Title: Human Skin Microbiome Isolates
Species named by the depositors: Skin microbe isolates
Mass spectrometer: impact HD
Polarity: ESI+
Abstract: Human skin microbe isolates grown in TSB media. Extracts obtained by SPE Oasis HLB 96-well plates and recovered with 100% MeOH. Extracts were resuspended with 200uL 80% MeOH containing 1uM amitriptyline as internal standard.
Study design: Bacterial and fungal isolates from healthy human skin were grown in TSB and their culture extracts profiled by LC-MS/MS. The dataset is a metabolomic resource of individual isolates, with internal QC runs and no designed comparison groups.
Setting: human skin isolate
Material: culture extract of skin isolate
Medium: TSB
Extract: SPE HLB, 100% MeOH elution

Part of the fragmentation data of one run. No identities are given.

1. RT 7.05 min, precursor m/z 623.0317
{"moz": [540.0043,623.0317,477.9851,558.0160,475.9887,393.9635,455.9840,413.9705,331.9428,415.9662,351.9507,541.0065,457.9777,289.9302],
 "ab": [1.000,0.842,0.379,0.329,0.249,0.234,0.185,0.151,0.146,0.133,0.087,0.086,0.075,0.075]}

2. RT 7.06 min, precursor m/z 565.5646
{"moz": [282.2649,310.2995,283.2689,327.3247,311.3007,299.2939,281.2813,309.3160,328.3301,300.2951,565.5654,312.3118,284.2762],
 "ab": [1.000,0.905,0.213,0.210,0.190,0.189,0.152,0.146,0.060,0.057,0.040,0.034,0.021]}

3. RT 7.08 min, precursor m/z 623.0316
{"moz": [540.0041,623.0319,477.9861,558.0149,393.9632,475.9894,455.9831,413.9691,415.9653,331.9427,351.9510,541.0056,289.9303,457.9784],
 "ab": [1.000,0.881,0.370,0.331,0.225,0.221,0.182,0.157,0.144,0.128,0.094,0.086,0.068,0.056]}

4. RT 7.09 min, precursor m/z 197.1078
{"moz": [154.0476,70.0267,98.0283,197.1065,124.0826,169.1113,91.0198,153.0406,141.1104,111.9957,72.0440,155.0518,100.0439,149.0838],
 "ab": [1.000,0.463,0.420,0.317,0.291,0.156,0.136,0.119,0.105,0.089,0.078,0.059,0.057,0.054]}

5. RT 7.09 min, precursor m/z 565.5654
{"moz": [282.2661,310.2990,283.2691,311.3001,327.3256,299.2920,309.3142,281.2810,328.3290,284.2732,300.2934,565.5593,312.3098],
 "ab": [1.000,0.931,0.274,0.264,0.224,0.220,0.152,0.146,0.067,0.045,0.040,0.036,0.031]}

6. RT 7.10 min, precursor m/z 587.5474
{"moz": [587.5479,558.0130,585.4324,393.9545,413.9705,255.2153,310.3023,585.4761,266.9802,282.2601],
 "ab": [1.000,0.149,0.043,0.031,0.025,0.022,0.022,0.020,0.017,0.017]}

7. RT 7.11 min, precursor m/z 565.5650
{"moz": [310.2987,282.2655,311.3012,281.2815,283.2675,327.3269,299.2930,309.3145,328.3293,284.2752,312.3047,565.5615,300.2984],
 "ab": [1.000,0.967,0.271,0.219,0.213,0.199,0.174,0.170,0.065,0.054,0.047,0.042,0.038]}

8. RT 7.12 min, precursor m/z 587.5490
{"moz": [587.5488,558.0139,585.4382,586.0473,437.1877,584.3052,393.9626,475.9928],
 "ab": [1.000,0.126,0.034,0.024,0.020,0.017,0.013,0.013]}

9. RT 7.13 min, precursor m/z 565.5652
{"moz": [310.2983,282.2655,311.3019,283.2686,327.3260,299.2933,281.2807,309.3150,328.3269,565.5646,300.2971,312.3043,284.2755],
 "ab": [1.000,0.944,0.282,0.225,0.181,0.175,0.169,0.153,0.069,0.052,0.036,0.031,0.031]}

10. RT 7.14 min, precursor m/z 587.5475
{"moz": [587.5472,558.0154,585.4347,559.0233,475.9870,393.9598,437.1919],
 "ab": [1.000,0.103,0.020,0.019,0.015,0.014,0.013]}

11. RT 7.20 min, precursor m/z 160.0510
{"moz": [130.0364,160.0509,132.0524,143.0461,131.0410,115.0239,117.0285,158.0327],
 "ab": [1.000,0.634,0.417,0.193,0.156,0.153,0.145,0.063]}

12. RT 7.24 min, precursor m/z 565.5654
{"moz": [282.2655,310.2987,311.3029,283.2686,299.2923,281.2816,309.3150,327.3252,300.2953,565.5644,328.3292,284.2726,312.3014],
 "ab": [1.000,0.918,0.254,0.207,0.179,0.168,0.141,0.136,0.053,0.047,0.043,0.028,0.022]}

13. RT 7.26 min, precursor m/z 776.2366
{"moz": [355.0604,299.0494,356.0604,359.0195,371.0927,223.0460,284.9980,429.0816,357.0583,300.0505,360.0188,281.0364,341.0081,225.0245],
 "ab": [1.000,0.419,0.344,0.343,0.247,0.245,0.212,0.206,0.191,0.136,0.121,0.113,0.106,0.103]}

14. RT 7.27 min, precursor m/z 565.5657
{"moz": [282.2655,310.2986,311.3027,283.2695,327.3250,299.2923,281.2817,309.3141,328.3288,300.2953,284.2738,312.3037,565.5625],
 "ab": [1.000,0.992,0.229,0.187,0.177,0.173,0.160,0.136,0.053,0.050,0.040,0.034,0.029]}

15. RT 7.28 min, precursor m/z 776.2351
{"moz": [355.0597,299.0487,359.0199,356.0612,223.0459,284.9943,371.0909,357.0596,429.0836,300.0492,225.0247,360.0178,281.0367,301.0471],
 "ab": [1.000,0.520,0.484,0.373,0.329,0.280,0.271,0.242,0.222,0.186,0.149,0.126,0.121,0.112]}

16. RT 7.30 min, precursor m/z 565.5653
{"moz": [310.2989,282.2654,311.3019,283.2691,299.2921,309.3144,281.2805,327.3260,300.2953,328.3295,312.3037,565.5577,284.2755],
 "ab": [1.000,0.909,0.245,0.229,0.179,0.152,0.149,0.144,0.053,0.052,0.035,0.034,0.024]}

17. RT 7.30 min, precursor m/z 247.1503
{"moz": [124.0574,148.0593,154.0488,165.0921,120.0495,125.0596,107.0283,83.0242,172.0868,98.0272],
 "ab": [1.000,0.239,0.141,0.098,0.093,0.046,0.039,0.035,0.033,0.028]}

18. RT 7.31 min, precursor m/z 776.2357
{"moz": [355.0599,299.0490,356.0606,359.0194,223.0464,284.9948,371.0917,429.0815,360.0184,357.0578,225.0245,167.0320,281.0370,300.0478],
 "ab": [1.000,0.604,0.415,0.401,0.328,0.265,0.264,0.223,0.202,0.191,0.185,0.137,0.134,0.133]}

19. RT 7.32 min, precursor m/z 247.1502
{"moz": [124.0576,148.0605,165.0884,120.0494,125.0621,107.0274,83.0248,154.0488,98.0295,149.0650,189.0909,70.0276,65.9955],
 "ab": [1.000,0.228,0.102,0.090,0.078,0.075,0.066,0.062,0.044,0.041,0.037,0.026,0.024]}

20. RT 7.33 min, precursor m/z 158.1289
{"moz": [130.0361,131.0423,143.0463,115.0240,117.0266,132.0509,142.0378,116.0234,118.0332,105.0360],
 "ab": [1.000,0.125,0.125,0.121,0.098,0.092,0.081,0.059,0.050,0.044]}

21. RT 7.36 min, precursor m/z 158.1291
{"moz": [130.0368,115.0254,143.0447,132.0527,117.0261,131.0422,118.0341,141.0307],
 "ab": [1.000,0.195,0.182,0.167,0.146,0.091,0.063,0.054]}

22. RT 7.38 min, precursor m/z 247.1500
{"moz": [124.0577,148.0599,120.0513,154.0481,107.0294,165.0891,83.0247,98.0262,125.0605,70.0265,149.0619,189.0894],
 "ab": [1.000,0.224,0.123,0.085,0.078,0.073,0.052,0.049,0.027,0.024,0.022,0.021]}

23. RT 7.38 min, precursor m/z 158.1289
{"moz": [130.0366,115.0238,143.0471,132.0531,117.0266,131.0404,133.0533,103.0201,118.0316],
 "ab": [1.000,0.257,0.236,0.231,0.161,0.102,0.072,0.069,0.052]}

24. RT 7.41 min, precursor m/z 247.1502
{"moz": [124.0578,148.0602,120.0511,107.0272,165.0892,154.0486,125.0594,65.9945,103.0212,98.0275,83.0245,206.1218],
 "ab": [1.000,0.229,0.102,0.102,0.095,0.091,0.060,0.022,0.022,0.022,0.021,0.021]}

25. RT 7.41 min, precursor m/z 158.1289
{"moz": [130.0364,117.0276,143.0472,132.0520,115.0254,142.0380,131.0458,158.1279],
 "ab": [1.000,0.311,0.237,0.183,0.143,0.121,0.070,0.055]}

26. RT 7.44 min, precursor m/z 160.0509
{"moz": [130.0363,160.0519,143.0458,132.0524,117.0264,115.0233,142.0384,120.0248,131.0380,158.0359,89.0026,103.0234],
 "ab": [1.000,0.429,0.421,0.193,0.191,0.122,0.075,0.070,0.064,0.061,0.060,0.043]}

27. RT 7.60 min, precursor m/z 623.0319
{"moz": [540.0039,623.0316,477.9856,558.0157,393.9633,455.9830,475.9896,415.9669,413.9701,331.9444,351.9499,541.0079,289.9303,457.9785],
 "ab": [1.000,0.839,0.402,0.358,0.272,0.237,0.229,0.164,0.154,0.109,0.092,0.091,0.076,0.070]}

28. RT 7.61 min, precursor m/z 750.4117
{"moz": [709.3829,711.3807,710.3857,712.3832,713.3937,695.3614,750.4036,579.5248,711.3137],
 "ab": [1.000,0.664,0.569,0.276,0.043,0.029,0.026,0.024,0.023]}

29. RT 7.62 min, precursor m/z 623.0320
{"moz": [540.0038,623.0310,477.9850,558.0156,393.9642,475.9896,455.9818,413.9711,415.9670,331.9439,351.9502,541.0062,289.9299,457.9781],
 "ab": [1.000,0.872,0.398,0.301,0.241,0.207,0.195,0.157,0.133,0.115,0.089,0.087,0.079,0.061]}

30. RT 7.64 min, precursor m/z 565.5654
{"moz": [310.2991,282.2652,283.2682,311.3025,327.3249,281.2804,299.2917,309.3149,565.5662,328.3276,227.0604,284.2729,312.3105],
 "ab": [1.000,0.907,0.250,0.236,0.216,0.212,0.172,0.169,0.066,0.050,0.031,0.030,0.025]}

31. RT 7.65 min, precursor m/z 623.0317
{"moz": [540.0040,623.0319,477.9851,558.0153,455.9821,393.9632,475.9879,415.9666,413.9709,331.9429,351.9493,541.0054,457.9785,289.9301],
 "ab": [1.000,0.920,0.411,0.335,0.243,0.239,0.231,0.156,0.138,0.132,0.100,0.098,0.079,0.066]}

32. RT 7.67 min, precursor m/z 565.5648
{"moz": [282.2661,310.2993,311.3009,283.2681,309.3154,327.3267,299.2953,281.2818,312.3115,284.2757,328.3324,267.2518,300.2921,565.5639],
 "ab": [1.000,0.885,0.312,0.236,0.202,0.182,0.138,0.138,0.133,0.073,0.062,0.045,0.044,0.042]}

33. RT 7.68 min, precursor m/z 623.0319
{"moz": [540.0037,623.0317,477.9847,558.0143,475.9889,393.9622,455.9817,413.9700,415.9650,331.9427,351.9510,541.0049,457.9764,289.9303],
 "ab": [1.000,0.935,0.397,0.315,0.250,0.243,0.198,0.174,0.148,0.135,0.104,0.085,0.069,0.069]}

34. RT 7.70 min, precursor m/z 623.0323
{"moz": [540.0038,623.0318,477.9845,558.0148,393.9628,475.9898,455.9820,413.9713,415.9666,331.9432,351.9505,541.0085,289.9297,457.9792],
 "ab": [1.000,0.787,0.374,0.313,0.218,0.205,0.177,0.170,0.148,0.116,0.103,0.099,0.076,0.066]}

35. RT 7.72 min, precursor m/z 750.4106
{"moz": [709.3821,711.3831,710.3868,712.3832,713.3954,283.2453,693.3474,124.0583],
 "ab": [1.000,0.598,0.546,0.230,0.048,0.043,0.031,0.023]}

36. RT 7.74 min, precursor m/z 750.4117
{"moz": [709.3820,711.3818,710.3845,712.3857,105.0371,124.0542,713.3790,195.1147,750.4026,693.3525,283.2507,122.0678],
 "ab": [1.000,0.571,0.503,0.236,0.044,0.034,0.029,0.027,0.025,0.025,0.022,0.021]}

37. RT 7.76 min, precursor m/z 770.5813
{"moz": [138.0269,204.0666,168.0414,126.0257,186.0543,144.0395,205.0695,169.0453,84.0078,127.0282,194.9818,139.0318,187.0576,96.0108],
 "ab": [1.000,0.871,0.589,0.394,0.337,0.301,0.084,0.052,0.039,0.038,0.033,0.030,0.030,0.026]}

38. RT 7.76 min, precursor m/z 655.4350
{"moz": [655.4350,460.2903,445.2657,461.2959,462.2964,417.2358,311.2809,446.2677,443.2812,478.3027,228.1334,538.4859,199.1214,255.1195],
 "ab": [1.000,0.781,0.335,0.238,0.088,0.063,0.055,0.049,0.049,0.031,0.028,0.025,0.022,0.022]}

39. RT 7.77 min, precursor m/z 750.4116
{"moz": [709.3843,711.3829,710.3854,712.3874,713.3892,124.0575,105.0377,122.0676,513.2543,195.1165,139.0466],
 "ab": [1.000,0.485,0.466,0.208,0.053,0.034,0.033,0.027,0.026,0.026,0.022]}

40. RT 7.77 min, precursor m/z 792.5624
{"moz": [792.5649,138.0272,204.0669,186.0547,168.0426,536.3194,144.0393,538.3346,126.0257,537.3165,205.0695,139.0318,539.3358,226.0475],
 "ab": [1.000,0.367,0.342,0.176,0.173,0.121,0.092,0.089,0.079,0.050,0.031,0.029,0.026,0.018]}

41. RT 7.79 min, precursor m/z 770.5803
{"moz": [138.0271,204.0657,168.0412,186.0541,126.0253,144.0394,139.0300,194.9808,169.0438,205.0662,187.0557,767.3489,127.0289,84.0085],
 "ab": [1.000,0.597,0.472,0.420,0.369,0.145,0.075,0.073,0.071,0.059,0.056,0.051,0.038,0.037]}

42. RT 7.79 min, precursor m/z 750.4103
{"moz": [709.3828,711.3819,710.3848,712.3829,713.3902,124.0582],
 "ab": [1.000,0.613,0.493,0.247,0.040,0.032]}

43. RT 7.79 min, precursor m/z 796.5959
{"moz": [204.0658,138.0279,168.0415,793.5659,186.0539,126.0255,794.5697,144.0385,792.5639,205.0694,537.3161,793.4471,139.0327,187.0558],
 "ab": [1.000,0.759,0.515,0.487,0.391,0.288,0.184,0.171,0.132,0.094,0.066,0.050,0.046,0.042]}

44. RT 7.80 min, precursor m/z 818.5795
{"moz": [818.5779,536.3160,564.3486,537.3226,138.0266,226.0493,523.4723,565.3515,751.5264],
 "ab": [1.000,0.134,0.087,0.036,0.032,0.027,0.024,0.019,0.018]}

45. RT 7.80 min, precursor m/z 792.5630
{"moz": [792.5601,138.0275,204.0664,168.0419,186.0544,126.0260,144.0379,536.3174,539.3441,538.3319,187.0592,789.5887,311.2442,145.0421],
 "ab": [1.000,0.641,0.601,0.282,0.246,0.174,0.155,0.113,0.056,0.050,0.049,0.044,0.043,0.041]}

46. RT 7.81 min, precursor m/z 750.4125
{"moz": [709.3829,711.3825,710.3882,712.3862,124.0575,693.3559,713.3894],
 "ab": [1.000,0.607,0.479,0.234,0.036,0.029,0.024]}

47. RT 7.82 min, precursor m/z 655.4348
{"moz": [655.4348,460.2907,445.2647,461.2967,446.2730,269.2362,478.3009,439.1867,283.2461,311.2809,462.2929,228.1348,653.2834,551.3281],
 "ab": [1.000,0.861,0.372,0.252,0.161,0.075,0.073,0.065,0.065,0.063,0.056,0.055,0.049,0.047]}

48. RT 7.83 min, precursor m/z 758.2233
{"moz": [299.0489,239.0769,359.0208,415.0316,225.0252,301.0449,355.0582,167.0316,429.0806,713.3883,281.0373,149.0188,284.9952,300.0468],
 "ab": [1.000,0.458,0.432,0.405,0.324,0.288,0.288,0.227,0.209,0.198,0.197,0.196,0.196,0.194]}

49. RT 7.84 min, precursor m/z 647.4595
{"moz": [647.4606,441.2880,347.1682,291.1010,147.0910,608.4191,442.2861,348.1668,591.3954,609.4240,645.3768,235.0308,403.2363,189.1416],
 "ab": [1.000,0.234,0.122,0.089,0.088,0.086,0.053,0.050,0.050,0.040,0.033,0.029,0.026,0.025]}

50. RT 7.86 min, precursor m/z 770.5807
{"moz": [204.0663,138.0268,168.0422,186.0546,126.0264,144.0390,139.0303,194.9810,205.0711,767.4933,768.4726,206.0694,110.0301],
 "ab": [1.000,0.982,0.546,0.490,0.475,0.267,0.098,0.095,0.089,0.080,0.054,0.049,0.046]}

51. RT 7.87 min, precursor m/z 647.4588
{"moz": [647.4595,441.2903,347.1661,147.0908,608.4180,291.1022,348.1744,442.2866,609.4238,585.5335,189.1396,591.3961,645.5367,161.1079],
 "ab": [1.000,0.207,0.194,0.131,0.116,0.093,0.065,0.048,0.037,0.035,0.029,0.028,0.024,0.021]}

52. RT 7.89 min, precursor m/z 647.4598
{"moz": [647.4600,441.2858,347.1693,608.4160,291.1006,609.4214,147.0904,442.2897,591.3887,385.2224,348.1705,189.1427,329.1545,403.2292],
 "ab": [1.000,0.262,0.199,0.145,0.122,0.100,0.098,0.078,0.053,0.040,0.039,0.031,0.030,0.025]}

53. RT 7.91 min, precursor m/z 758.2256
{"moz": [299.0496,359.0193,355.0586,281.0375,239.0784,415.0295,429.0818,149.0192,221.0659,300.0519,167.0315,225.0241,503.1057,223.0444],
 "ab": [1.000,0.610,0.477,0.422,0.311,0.311,0.247,0.237,0.231,0.221,0.220,0.209,0.193,0.192]}

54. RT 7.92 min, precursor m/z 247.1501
{"moz": [124.0574,148.0611,165.0885,107.0278,120.0499,125.0605,154.0495,83.0238],
 "ab": [1.000,0.281,0.119,0.114,0.064,0.060,0.046,0.029]}

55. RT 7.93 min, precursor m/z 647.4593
{"moz": [647.4591,347.1671,441.2862,608.4177,147.0898,291.1037,442.2865,385.2202,189.1415,609.4212,591.4007,348.1672,645.5494,292.1122],
 "ab": [1.000,0.190,0.164,0.095,0.084,0.079,0.060,0.051,0.050,0.048,0.044,0.039,0.034,0.025]}

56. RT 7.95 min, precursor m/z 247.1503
{"moz": [124.0578,148.0607,107.0283,125.0587,83.0246,98.0254,165.0918,120.0522,154.0478,70.0264,149.0652,80.9135],
 "ab": [1.000,0.267,0.119,0.051,0.047,0.044,0.043,0.042,0.040,0.032,0.029,0.021]}

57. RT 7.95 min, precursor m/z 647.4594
{"moz": [647.4602,347.1687,441.2880,608.4194,147.0914,442.2889,291.1009,348.1716,591.3924,609.4255,645.3564,645.5436,385.2265,196.9736],
 "ab": [1.000,0.196,0.138,0.135,0.118,0.075,0.074,0.064,0.047,0.040,0.038,0.032,0.029,0.019]}

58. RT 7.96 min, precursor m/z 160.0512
{"moz": [130.0374,160.0505,143.0455,132.0538,117.0269,115.0235,120.0252,142.0412,131.0429,118.0352],
 "ab": [1.000,0.296,0.230,0.227,0.177,0.147,0.051,0.046,0.044,0.037]}

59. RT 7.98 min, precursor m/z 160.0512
{"moz": [130.0364,160.0503,143.0465,115.0226,132.0542,117.0265,131.0413],
 "ab": [1.000,0.471,0.389,0.317,0.178,0.178,0.131]}

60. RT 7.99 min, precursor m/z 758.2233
{"moz": [299.0491,359.0179,355.0618,167.0318,239.0776,429.0793,415.0293,713.3860,149.0190,356.0592,284.9962,225.0247,281.0363,360.0190],
 "ab": [1.000,0.468,0.370,0.274,0.264,0.254,0.235,0.178,0.177,0.168,0.162,0.161,0.161,0.160]}
